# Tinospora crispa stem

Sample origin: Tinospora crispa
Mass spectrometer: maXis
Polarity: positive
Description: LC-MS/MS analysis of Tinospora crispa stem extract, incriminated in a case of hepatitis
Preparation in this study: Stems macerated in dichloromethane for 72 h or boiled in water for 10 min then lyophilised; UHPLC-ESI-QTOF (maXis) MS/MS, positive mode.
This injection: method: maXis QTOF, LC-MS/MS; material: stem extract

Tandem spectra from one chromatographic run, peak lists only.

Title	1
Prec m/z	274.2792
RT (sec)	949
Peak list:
    102.093;1000
    140.917;981
    181.032;889
    230.049;833
    212.242;759
    99.988;703
    121.102;703
    169.871;703
    152.947;648
    189.079;648
    223.936;648
    117.923;629
    134.943;629
    106.085;611
    168.924;592
    164.946;518
    203.943;518
    194.941;500

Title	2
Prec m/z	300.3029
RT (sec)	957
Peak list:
    117.093;1000
    125.097;642
    103.074;388
    103.089;381
    134.083;358
    176.945;351
    140.910;343
    135.047;321
    152.983;321
    213.097;306
    183.175;291
    201.078;291
    109.102;284
    111.082;284
    175.112;284
    223.872;276
    110.034;269
    140.873;269

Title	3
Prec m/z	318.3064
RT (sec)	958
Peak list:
    256.264;1000
    257.269;376
    102.092;240
    276.024;165
    131.036;154
    128.993;147
    194.101;143
    181.830;133
    123.114;129
    190.952;129
    114.953;125
    152.934;125
    150.929;118
    202.863;115
    135.028;111
    139.983;111
    201.864;111
    195.033;108

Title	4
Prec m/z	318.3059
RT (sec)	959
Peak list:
    256.265;1000
    318.303;341
    201.862;256
    272.253;184
    89.078;171
    236.829;136
    156.888;130
    101.023;116
    162.976;113
    186.921;109
    162.948;106
    257.267;106
    256.087;102
    195.017;99
    300.292;99
    102.092;96
    141.862;96
    272.886;96

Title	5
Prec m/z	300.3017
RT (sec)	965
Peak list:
    103.075;1000
    117.091;519
    121.101;425
    136.120;325
    119.012;319
    91.053;300
    237.186;288
    182.971;275
    262.948;269
    104.078;256
    281.089;256
    128.870;244
    193.949;238
    96.086;231
    187.908;231
    188.921;231
    283.072;231
    198.908;225

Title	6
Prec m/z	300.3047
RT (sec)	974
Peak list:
    103.075;1000
    121.100;469
    117.090;459
    97.100;406
    131.109;261
    97.065;230
    182.959;198
    230.903;198
    95.088;180
    149.132;171
    245.829;171
    91.054;167
    114.952;162
    200.866;158
    271.171;158
    109.105;153
    211.145;153
    194.073;149

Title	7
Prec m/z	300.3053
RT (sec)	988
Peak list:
    103.075;1000
    111.081;860
    117.090;663
    91.053;529
    184.860;490
    95.087;452
    280.862;452
    125.095;382
    159.135;350
    107.086;318
    93.071;306
    137.917;268
    230.214;248
    230.887;248
    212.069;242
    97.098;223
    192.992;217
    253.917;217

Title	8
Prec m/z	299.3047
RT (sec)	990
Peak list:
    117.091;1000
    97.063;355
    103.075;307
    139.112;259
    91.054;256
    206.887;241
    107.086;226
    93.071;219
    135.117;182
    256.263;167
    107.097;163
    109.099;156
    95.084;144
    247.085;144
    215.897;141
    135.080;137
    145.118;133
    195.172;133

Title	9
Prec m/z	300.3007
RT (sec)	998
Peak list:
    103.075;1000
    117.093;434
    97.100;311
    109.105;292
    96.088;278
    111.081;269
    121.105;241
    133.063;222
    135.115;217
    160.923;208
    241.030;193
    101.058;175
    135.028;175
    108.088;170
    98.065;160
    111.127;160
    112.992;160
    131.928;160

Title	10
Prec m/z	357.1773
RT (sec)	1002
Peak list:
    159.081;1000
    131.086;808
    211.109;433
    160.085;406
    115.055;387
    137.060;381
    143.085;356
    93.070;310
    279.138;297
    155.087;288
    251.143;276
    132.091;272
    159.118;269
    145.066;251
    157.099;248
    183.116;238
    185.097;220
    105.071;207

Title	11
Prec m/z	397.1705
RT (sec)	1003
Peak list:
    251.144;1000
    142.050;982
    276.928;963
    278.865;944
    98.917;833
    257.924;741
    379.898;741
    231.051;685
    290.907;685
    317.884;685
    194.005;648
    287.058;648
    298.868;648
    370.808;648
    211.863;611
    314.950;611
    339.199;611
    244.089;593

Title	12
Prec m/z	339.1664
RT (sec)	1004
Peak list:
    103.077;1000
    299.296;530
    97.100;428
    171.080;405
    186.072;303
    203.101;292
    107.086;274
    180.097;268
    215.201;268
    160.144;256
    251.147;256
    93.068;250
    130.890;250
    149.132;250
    169.060;250
    237.117;250
    117.095;232
    190.932;232

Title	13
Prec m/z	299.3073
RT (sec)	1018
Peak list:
    103.074;1000
    117.090;761
    131.107;497
    107.085;310
    125.135;290
    274.185;290
    137.131;271
    219.100;252
    111.078;245
    155.039;245
    120.064;239
    224.136;239
    97.067;226
    237.860;226
    260.929;226
    163.149;219
    153.904;213
    85.062;206

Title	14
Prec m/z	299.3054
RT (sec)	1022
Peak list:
    103.075;1000
    95.086;364
    117.091;360
    109.100;272
    107.088;184
    187.029;161
    94.073;157
    233.919;153
    131.106;149
    208.870;142
    170.111;138
    145.118;134
    166.862;130
    134.888;123
    276.942;123
    172.849;119
    297.774;119
    97.102;115

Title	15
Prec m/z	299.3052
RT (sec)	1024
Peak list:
    103.075;1000
    121.102;279
    117.090;266
    101.059;170
    109.099;167
    97.103;147
    125.097;138
    91.055;125
    180.915;122
    130.924;119
    213.058;119
    246.948;115
    285.905;115
    97.063;109
    127.887;106
    186.920;106
    225.940;106
    178.919;103

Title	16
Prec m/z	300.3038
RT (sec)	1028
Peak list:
    103.075;1000
    109.102;815
    135.117;722
    107.084;593
    110.103;583
    117.091;556
    111.115;491
    97.064;481
    148.936;481
    132.110;454
    139.954;389
    208.885;380
    172.862;343
    240.931;343
    95.083;333
    129.089;333
    197.896;333
    218.882;324

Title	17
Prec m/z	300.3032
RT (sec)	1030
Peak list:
    103.076;1000
    117.090;439
    108.088;326
    97.059;311
    145.143;311
    220.812;303
    121.101;273
    129.036;273
    242.783;265
    105.073;250
    93.070;242
    148.896;242
    282.995;242
    174.896;235
    107.084;227
    161.957;227
    106.021;220
    131.927;220

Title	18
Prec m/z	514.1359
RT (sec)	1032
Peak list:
    347.139;1000
    348.146;399
    347.086;142
    331.934;90
    157.085;84
    426.682;81
    363.126;79
    247.896;75
    318.136;74
    496.181;74
    315.111;70
    287.119;68
    245.890;66
    459.021;66
    314.782;65
    455.136;65
    274.065;63
    313.802;61

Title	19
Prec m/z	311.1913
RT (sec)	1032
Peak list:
    209.118;1000
    191.107;649
    111.044;537
    181.123;226
    109.028;224
    237.110;224
    135.046;189
    153.054;179
    165.093;167
    210.121;149
    193.086;134
    152.943;127
    211.869;117
    154.056;114
    238.002;114
    192.109;112
    97.065;109
    125.024;107

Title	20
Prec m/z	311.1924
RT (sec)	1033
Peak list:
    209.117;1000
    153.055;293
    181.123;263
    191.104;150
    111.044;141
    210.124;121
    135.045;86
    125.061;83
    238.116;83
    237.107;74
    182.122;66
    219.108;63
    163.116;61
    149.094;60
    112.085;57
    121.102;55
    193.087;52
    263.906;52

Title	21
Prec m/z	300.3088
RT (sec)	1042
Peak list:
    97.065;1000
    123.115;585
    103.073;531
    97.101;490
    121.102;422
    159.011;401
    135.116;395
    117.091;333
    93.089;286
    113.061;279
    135.081;279
    254.907;279
    104.080;272
    109.067;265
    131.977;259
    277.131;252
    179.104;245
    272.926;245

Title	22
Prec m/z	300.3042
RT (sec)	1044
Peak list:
    103.074;1000
    117.091;783
    121.101;609
    104.079;565
    298.255;539
    97.101;443
    107.082;435
    111.048;365
    91.052;348
    120.087;330
    187.060;322
    97.068;313
    146.867;313
    183.173;296
    138.967;287
    163.155;278
    220.817;278
    183.119;270

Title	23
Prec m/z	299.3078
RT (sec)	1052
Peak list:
    103.075;1000
    117.092;500
    121.101;362
    101.058;309
    125.094;245
    174.956;239
    111.118;229
    122.971;223
    192.910;213
    152.954;202
    186.011;202
    130.999;197
    95.085;192
    153.050;192
    135.117;186
    199.209;186
    107.086;176
    109.103;176

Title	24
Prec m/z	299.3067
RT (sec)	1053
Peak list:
    107.084;1000
    103.075;957
    149.131;470
    117.090;438
    131.106;438
    121.101;432
    97.065;357
    95.049;324
    135.117;303
    111.118;297
    299.310;292
    188.964;270
    181.834;232
    192.901;232
    93.071;227
    95.084;227
    101.058;200
    123.078;195

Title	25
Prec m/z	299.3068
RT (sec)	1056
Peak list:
    117.092;1000
    103.075;855
    93.069;312
    266.802;295
    190.876;277
    107.085;266
    95.088;254
    121.102;254
    155.040;249
    105.072;243
    125.940;214
    281.067;214
    139.118;208
    182.912;208
    194.905;208
    94.064;197
    101.062;197
    123.115;197

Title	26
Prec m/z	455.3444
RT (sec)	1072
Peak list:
    239.163;1000
    240.164;153
    184.963;144
    132.962;131
    348.891;128
    414.230;125
    173.866;121
    193.107;121
    250.908;121
    260.935;115
    236.914;109
    349.063;109
    350.771;109
    284.824;105
    299.119;105
    413.260;105
    254.797;102
    351.141;102

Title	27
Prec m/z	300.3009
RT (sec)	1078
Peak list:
    111.082;1000
    103.074;515
    270.944;368
    152.896;353
    117.090;316
    283.149;316
    121.101;265
    195.060;257
    251.118;257
    259.122;257
    121.063;250
    122.103;250
    201.184;250
    204.925;250
    97.068;235
    123.118;235
    216.872;235
    111.115;213

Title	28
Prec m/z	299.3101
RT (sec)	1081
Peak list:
    103.075;1000
    117.092;716
    135.115;420
    107.088;407
    121.103;407
    95.085;401
    205.206;278
    111.084;271
    184.092;247
    136.000;241
    278.953;235
    215.091;228
    111.115;210
    159.080;198
    148.932;191
    197.916;191
    268.260;191
    124.891;185

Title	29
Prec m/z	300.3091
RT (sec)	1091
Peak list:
    103.074;1000
    97.101;641
    121.100;557
    119.083;519
    117.093;466
    91.054;427
    149.136;420
    200.872;298
    251.095;298
    104.076;290
    215.172;290
    147.872;282
    285.005;275
    297.898;275
    123.116;260
    139.116;252
    144.954;252
    185.034;252

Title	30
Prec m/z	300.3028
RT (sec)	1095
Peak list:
    103.075;1000
    117.091;621
    107.085;475
    97.100;379
    121.100;288
    229.109;278
    190.870;263
    168.016;237
    109.099;232
    194.934;222
    281.183;207
    163.034;192
    257.959;187
    194.891;182
    193.972;172
    242.846;167
    97.063;162
    143.027;162

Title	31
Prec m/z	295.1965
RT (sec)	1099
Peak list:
    175.111;1000
    265.131;587
    161.098;569
    101.024;514
    247.120;477
    143.001;463
    119.086;436
    147.116;417
    211.105;395
    157.102;335
    165.049;330
    133.103;303
    123.043;284
    221.121;252
    137.064;248
    193.122;234
    239.097;234
    158.976;220

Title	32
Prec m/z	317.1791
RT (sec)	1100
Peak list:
    265.133;1000
    211.102;307
    116.998;177
    182.046;172
    199.868;172
    247.117;172
    105.073;160
    126.957;151
    133.062;151
    226.919;147
    240.929;147
    161.952;139
    220.885;139
    139.007;134
    191.054;134
    143.000;130
    185.085;130
    244.075;130

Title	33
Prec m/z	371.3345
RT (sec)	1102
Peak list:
    268.263;1000
    269.266;479
    247.121;343
    229.112;238
    172.041;149
    227.852;145
    193.957;135
    139.007;125
    198.894;125
    129.051;119
    188.937;119
    202.024;119
    274.966;119
    302.971;119
    155.022;106
    111.044;99
    231.819;99
    260.935;99

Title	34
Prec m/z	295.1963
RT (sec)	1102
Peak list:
    137.059;1000
    133.099;653
    265.131;585
    139.110;560
    101.024;497
    221.118;466
    193.124;446
    105.069;409
    123.046;378
    175.112;368
    119.053;352
    161.099;306
    121.102;301
    229.111;295
    116.971;280
    176.939;264
    243.143;244
    249.116;233

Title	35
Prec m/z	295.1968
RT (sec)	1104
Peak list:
    229.113;1000
    143.001;754
    165.054;590
    211.100;549
    124.991;541
    221.117;475
    119.083;459
    265.132;459
    147.116;443
    152.081;402
    157.102;394
    101.023;377
    157.017;377
    117.070;361
    176.034;353
    192.930;336
    199.050;328
    116.051;303

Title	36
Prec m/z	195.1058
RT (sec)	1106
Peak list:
    121.029;1000
    95.050;544
    107.049;211
    93.032;164
    142.083;97
    96.052;88
    135.042;86
    109.051;82
    171.948;71
    97.992;69
    105.069;65
    96.937;64
    135.004;64
    128.939;60
    85.943;58
    91.058;58
    108.031;56
    94.040;54

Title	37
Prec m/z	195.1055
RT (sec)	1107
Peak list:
    121.028;1000
    107.048;529
    135.043;317
    149.062;219
    122.032;155
    95.047;137
    107.086;97
    178.072;92
    98.986;87
    148.937;87
    146.915;85
    165.071;85
    129.976;80
    115.054;77
    164.073;77
    94.038;75
    116.003;75
    139.043;75

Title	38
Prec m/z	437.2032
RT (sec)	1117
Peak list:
    263.862;1000
    328.863;1000
    291.035;889
    227.792;796
    339.011;777
    140.090;759
    260.112;740
    242.119;685
    357.759;685
    256.876;667
    174.996;648
    227.898;629
    403.825;611
    260.142;592
    113.966;574
    196.836;556
    247.125;556
    312.941;556

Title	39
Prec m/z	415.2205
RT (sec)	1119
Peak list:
    119.087;1000
    135.080;531
    254.820;174
    120.091;130
    108.089;121
    301.146;118
    91.058;115
    92.057;109
    128.990;103
    152.945;103
    193.044;103
    373.204;103
    115.057;100
    206.969;100
    308.192;97
    256.920;94
    232.997;91
    333.192;91

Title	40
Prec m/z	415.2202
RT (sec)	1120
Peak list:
    119.084;1000
    107.085;152
    103.053;134
    381.252;115
    329.186;88
    172.880;86
    252.803;86
    130.886;84
    123.117;75
    176.035;75
    156.956;72
    272.119;72
    284.865;72
    170.859;70
    239.897;70
    328.767;68
    152.945;66
    155.012;63

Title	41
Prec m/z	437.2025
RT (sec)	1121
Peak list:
    326.811;1000
    211.112;875
    303.115;875
    164.115;786
    211.911;750
    97.990;679
    335.903;679
    246.899;661
    359.009;661
    319.177;625
    415.186;625
    303.188;589
    133.085;571
    301.293;571
    304.948;571
    276.927;554
    328.972;554
    155.041;536

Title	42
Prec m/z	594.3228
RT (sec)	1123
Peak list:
    219.113;1000
    395.158;333
    377.200;314
    299.136;263
    299.305;256
    310.821;250
    390.191;237
    446.983;231
    504.013;231
    355.106;224
    468.742;224
    482.999;224
    512.786;224
    543.776;224
    470.976;218
    442.293;211
    361.243;205
    372.766;205

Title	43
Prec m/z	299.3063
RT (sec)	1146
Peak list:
    103.075;1000
    117.092;789
    91.052;768
    107.086;697
    97.065;507
    145.123;359
    195.861;338
    204.934;317
    109.099;296
    115.076;275
    195.082;268
    147.044;260
    153.002;260
    161.127;260
    180.943;246
    93.069;232
    172.982;232
    228.920;218

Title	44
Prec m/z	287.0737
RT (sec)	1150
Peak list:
    116.053;1000
    266.816;405
    144.994;294
    175.886;242
    239.909;242
    112.006;229
    117.056;222
    247.120;216
    111.022;209
    93.070;203
    285.174;203
    181.104;196
    139.018;190
    192.880;190
    121.012;183
    132.987;177
    140.068;177
    167.850;177

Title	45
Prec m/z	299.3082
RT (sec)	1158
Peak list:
    103.074;1000
    135.118;725
    131.105;708
    159.135;614
    117.088;425
    98.975;417
    121.101;378
    111.052;346
    151.096;339
    133.103;315
    104.077;299
    215.903;299
    158.100;291
    107.085;283
    145.123;276
    170.958;276
    198.877;268
    193.868;252

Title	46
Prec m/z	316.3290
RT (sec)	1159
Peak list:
    199.048;1000
    205.874;750
    200.925;700
    173.056;684
    95.087;667
    127.992;667
    113.986;617
    255.092;617
    259.049;567
    301.187;550
    127.034;533
    202.965;533
    247.252;533
    204.913;517
    133.966;500
    231.112;500
    115.037;483
    231.185;483

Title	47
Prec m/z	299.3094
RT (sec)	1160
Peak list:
    103.074;1000
    117.090;699
    97.100;426
    121.101;426
    92.078;284
    105.071;262
    297.220;240
    99.082;235
    172.859;229
    235.992;219
    111.080;208
    215.926;191
    93.070;186
    281.175;186
    109.100;180
    125.097;180
    228.959;180
    90.904;169

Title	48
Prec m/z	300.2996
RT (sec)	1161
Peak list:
    103.075;1000
    117.091;713
    95.087;302
    207.887;266
    153.046;229
    174.897;219
    300.301;219
    179.883;208
    194.940;203
    97.098;198
    89.059;188
    163.937;188
    107.085;182
    133.938;182
    135.113;182
    233.898;182
    229.074;177
    176.884;172

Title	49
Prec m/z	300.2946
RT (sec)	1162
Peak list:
    103.075;1000
    97.101;593
    111.079;584
    97.065;549
    95.084;469
    136.117;451
    229.085;434
    276.085;425
    177.161;389
    141.070;363
    156.891;354
    202.872;354
    122.105;336
    272.937;336
    244.950;327
    117.094;319
    139.020;319
    181.833;310

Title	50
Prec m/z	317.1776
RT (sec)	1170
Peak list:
    105.035;1000
    149.060;747
    231.047;566
    99.980;530
    193.026;494
    107.085;446
    136.971;446
    97.100;434
    254.893;434
    186.872;422
    213.888;410
    109.101;398
    152.975;398
    201.073;385
    171.043;374
    260.131;374
    131.005;361
    270.123;361

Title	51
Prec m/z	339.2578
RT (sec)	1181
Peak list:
    299.298;1000
    117.091;599
    149.131;460
    153.125;387
    172.950;372
    248.125;372
    103.074;365
    191.181;358
    97.094;328
    181.829;314
    223.949;314
    258.914;314
    155.143;292
    161.013;285
    93.075;277
    337.107;270
    141.020;263
    97.992;255

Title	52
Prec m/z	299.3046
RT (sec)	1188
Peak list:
    103.074;1000
    117.091;806
    139.114;685
    121.102;629
    283.031;621
    248.983;593
    135.117;565
    97.099;537
    267.999;528
    149.131;481
    265.018;481
    93.069;454
    284.050;444
    266.999;417
    111.116;380
    158.926;380
    107.087;370
    229.112;343

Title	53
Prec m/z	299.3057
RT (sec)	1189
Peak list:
    248.991;1000
    267.997;842
    265.021;763
    103.077;748
    117.091;626
    267.003;568
    283.030;547
    284.034;460
    221.906;403
    131.105;396
    249.990;396
    281.051;367
    227.040;360
    178.951;331
    268.994;331
    135.118;309
    111.080;302
    247.243;302

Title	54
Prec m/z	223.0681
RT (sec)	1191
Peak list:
    209.010;1000
    190.999;528
    207.034;507
    126.968;295
    180.985;167
    105.032;156
    112.987;146
    122.948;132
    210.988;132
    107.050;128
    210.015;128
    109.076;118
    135.955;115
    117.069;111
    161.867;111
    192.996;108
    194.998;104
    100.891;101

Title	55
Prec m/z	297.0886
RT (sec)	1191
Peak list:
    248.989;1000
    266.998;954
    265.020;931
    283.031;708
    145.122;516
    107.087;508
    250.981;454
    266.023;400
    284.029;385
    226.045;377
    103.081;369
    101.951;354
    242.926;323
    101.022;308
    167.151;308
    203.069;300
    175.110;292
    95.089;285

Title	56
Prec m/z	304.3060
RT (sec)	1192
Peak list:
    212.237;1000
    91.053;973
    92.058;323
    190.158;218
    184.829;209
    153.004;205
    230.868;186
    137.006;182
    176.931;173
    162.877;168
    233.834;164
    147.115;159
    197.012;159
    297.104;159
    140.919;155
    155.024;155
    169.932;155
    90.901;150

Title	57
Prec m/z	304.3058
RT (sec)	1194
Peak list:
    212.236;1000
    119.000;314
    91.056;310
    222.883;236
    261.154;231
    92.054;192
    132.947;179
    153.973;175
    213.063;166
    213.245;162
    138.071;153
    143.039;153
    210.918;153
    294.829;153
    104.009;148
    172.953;144
    121.014;140
    120.925;131

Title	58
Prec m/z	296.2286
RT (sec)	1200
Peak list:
    107.049;1000
    121.064;260
    107.085;153
    266.999;150
    236.099;118
    186.883;113
    161.091;111
    117.095;108
    187.886;105
    124.083;103
    248.176;103
    212.917;100
    158.930;95
    203.004;92
    151.074;84
    164.066;84
    213.052;84
    109.099;82

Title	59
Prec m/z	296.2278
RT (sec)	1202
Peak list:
    107.049;1000
    149.059;178
    248.989;112
    133.103;111
    107.086;91
    149.134;84
    163.109;78
    103.076;75
    95.084;69
    122.068;69
    131.050;64
    158.924;63
    165.899;63
    198.128;63
    207.068;60
    178.915;55
    250.939;54
    294.220;54

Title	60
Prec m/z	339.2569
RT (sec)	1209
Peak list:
    299.295;1000
    107.086;577
    117.091;525
    323.239;518
    299.107;489
    95.086;474
    103.077;438
    131.106;416
    149.140;416
    111.084;358
    226.914;358
    285.958;328
    120.993;307
    136.122;307
    135.115;299
    123.086;292
    235.818;292
    181.829;285
